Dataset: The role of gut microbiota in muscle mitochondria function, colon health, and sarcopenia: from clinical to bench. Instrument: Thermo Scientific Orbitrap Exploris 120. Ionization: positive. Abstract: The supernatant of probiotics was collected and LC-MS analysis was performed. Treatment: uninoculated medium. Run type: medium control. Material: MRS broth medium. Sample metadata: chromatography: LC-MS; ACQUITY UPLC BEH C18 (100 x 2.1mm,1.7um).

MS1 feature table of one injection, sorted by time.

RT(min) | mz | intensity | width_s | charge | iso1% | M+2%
3.32 | 337.2 | 2.2e6 | 5 | - | - | -
3.32 | 383.1 | 2.1e6 | 3 | - | - | -
3.32 | 717.3 | 1.7e6 | 3 | 1 | 33 | 12
3.32 | 445.2 | 1.6e6 | 3 | - | - | -
3.32 | 305.1 | 1.4e6 | 3 | - | - | -
3.32 | 483.2 | 1.4e6 | 3 | 1 | 22 | -
3.32 | 679.3 | 1.0e6 | 3 | 1 | 34 | -
3.32 | 195.1 | 9.1e5 | 5 | - | - | -
3.32 | 345.2 | 8.7e5 | 3 | - | - | -
3.32 | 182.1 | 6.7e5 | 5 | - | - | -
3.32 | 144.1 | 5.4e5 | 3 | - | - | -
3.32 | 373.3 | 5.4e5 | 3 | - | - | -
3.32 | 190.1 | 5.4e5 | 4 | - | - | -
3.33 | 216.1 | 1.9e6 | 4 | - | - | -
3.35 | 566.2 | 2.5e6 | 5 | 1 | 27 | -
3.35 | 207.1 | 2.4e6 | 3 | - | - | -
3.35 | 143.1 | 2.0e6 | 3 | - | - | -
3.35 | 168.1 | 1.1e6 | 4 | - | - | -
3.36 | 588.3 | 8.2e6 | 3 | 1 | 33 | -
3.36 | 283.1 | 7.8e6 | 3 | 1 | 13 | -
3.36 | 262.1 | 7.5e6 | 5 | 1 | 11 | 5
3.36 | 711.4 | 5.0e6 | 3 | 1 | 33 | -
3.36 | 408.2 | 4.8e6 | 3 | - | - | -
3.36 | 711.9 | 3.7e6 | 3 | - | - | -
3.36 | 346.2 | 2.8e6 | 3 | 1 | 18 | -
3.36 | 272.1 | 2.1e6 | 3 | - | - | -
3.36 | 730.4 | 2.0e6 | 3 | 1 | 33 | -
3.36 | 730.9 | 1.9e6 | 3 | - | - | -
3.36 | 116.1 | 1.7e6 | 3 | - | - | -
3.36 | 539.2 | 1.4e6 | 3 | - | - | -
3.36 | 275.0 | 1.3e6 | 4 | - | - | -
3.36 | 558.3 | 1.3e6 | 3 | 1 | 31 | -
3.36 | 244.1 | 1.2e6 | 3 | - | - | -
3.36 | 344.1 | 1.2e6 | 5 | - | - | -
3.36 | 785.9 | 1.1e6 | 2 | - | - | -
3.36 | 584.3 | 1.1e6 | 3 | - | - | -
3.36 | 1063.5 | 1.1e6 | 4 | 1 | 60 | 24
3.36 | 765.4 | 1.0e6 | 4 | - | - | -
3.36 | 568.3 | 1.0e6 | 3 | - | - | -
3.36 | 739.4 | 9.9e5 | 3 | 1 | 42 | -
3.36 | 562.3 | 9.1e5 | 3 | - | - | -
3.36 | 528.3 | 8.6e5 | 5 | - | - | -
3.36 | 749.9 | 8.3e5 | 2 | - | - | -
3.36 | 638.3 | 8.0e5 | 3 | - | - | -
3.36 | 291.2 | 7.9e5 | 4 | - | - | -
3.36 | 318.1 | 7.9e5 | 5 | - | - | -
3.36 | 606.3 | 7.9e5 | 3 | - | - | -
3.36 | 505.2 | 7.8e5 | 3 | - | - | -
3.36 | 804.9 | 7.6e5 | 2 | - | - | -
3.36 | 377.2 | 7.5e5 | 5 | - | - | -
3.36 | 644.3 | 7.5e5 | 4 | 1 | 28 | -
3.36 | 174.1 | 7.2e5 | 12 | - | - | -
3.36 | 310.1 | 6.2e5 | 13 | - | - | -
3.36 | 676.3 | 6.1e5 | 4 | - | - | -
3.36 | 402.2 | 5.8e5 | 3 | 1 | 44 | -
3.36 | 690.3 | 5.8e5 | 3 | - | - | -
3.36 | 219.1 | 5.8e5 | 3 | - | - | -
3.36 | 777.4 | 5.7e5 | 4 | - | - | -
3.36 | 213.1 | 5.5e5 | 5 | - | - | -
3.37 | 766.9 | 7.0e6 | 3 | 1 | 42 | -
3.37 | 767.4 | 6.8e6 | 3 | - | - | -
3.37 | 1025.6 | 4.0e6 | 3 | 1 | 63 | 22
3.37 | 196.1 | 3.1e6 | 3 | 1 | 11 | -
3.37 | 353.1 | 2.3e6 | 3 | - | - | -
3.37 | 253.1 | 2.2e6 | 3 | - | - | -
3.37 | 237.1 | 2.1e6 | 3 | - | - | -
3.37 | 859.4 | 2.0e6 | 3 | 1 | 43 | -
3.37 | 367.2 | 1.7e6 | 5 | 1 | 17 | 18
3.37 | 501.3 | 1.6e6 | 3 | - | - | -
3.37 | 775.5 | 1.6e6 | 6 | 1 | 40 | -
3.37 | 775.9 | 1.4e6 | 3 | - | - | -
3.37 | 360.2 | 1.3e6 | 6 | - | - | -
3.37 | 204.1 | 1.1e6 | 3 | - | - | -
3.37 | 797.4 | 1.1e6 | 4 | - | - | -
3.37 | 242.1 | 1.0e6 | 2 | - | - | -
3.37 | 101.1 | 9.5e5 | 3 | - | - | -
3.37 | 417.2 | 9.4e5 | 3 | - | - | -
3.37 | 228.0 | 9.1e5 | 10 | - | - | -
3.37 | 796.4 | 8.6e5 | 3 | - | - | -
3.37 | 610.3 | 8.4e5 | 3 | - | - | -
3.37 | 796.9 | 8.3e5 | 3 | - | - | -
3.37 | 931.5 | 7.7e5 | 3 | - | - | -
3.37 | 613.3 | 6.6e5 | 3 | - | - | -
3.37 | 493.2 | 6.1e5 | 3 | - | - | -
3.37 | 260.1 | 5.9e5 | 3 | - | - | -
3.37 | 130.1 | 5.9e5 | 8 | - | - | -
3.37 | 456.3 | 5.7e5 | 3 | - | - | -
3.38 | 821.4 | 7.1e6 | 3 | 1 | 43 | -
3.38 | 722.4 | 2.5e6 | 3 | 1 | 33 | -
3.38 | 777.9 | 1.9e6 | 3 | - | - | -
3.38 | 722.9 | 1.8e6 | 2 | - | - | -
3.38 | 446.2 | 1.6e6 | 3 | - | - | -
3.38 | 778.4 | 1.5e6 | 3 | - | - | -
3.38 | 162.1 | 1.5e6 | 5 | - | - | -
3.38 | 315.2 | 1.4e6 | 3 | - | - | -
3.38 | 302.1 | 1.2e6 | 3 | 1 | 30 | 14
3.38 | 1047.5 | 1.1e6 | 2 | - | - | -
3.38 | 323.1 | 8.6e5 | 5 | - | - | -
3.38 | 257.1 | 6.9e5 | 5 | - | - | -
3.38 | 231.1 | 6.7e5 | 3 | - | - | -
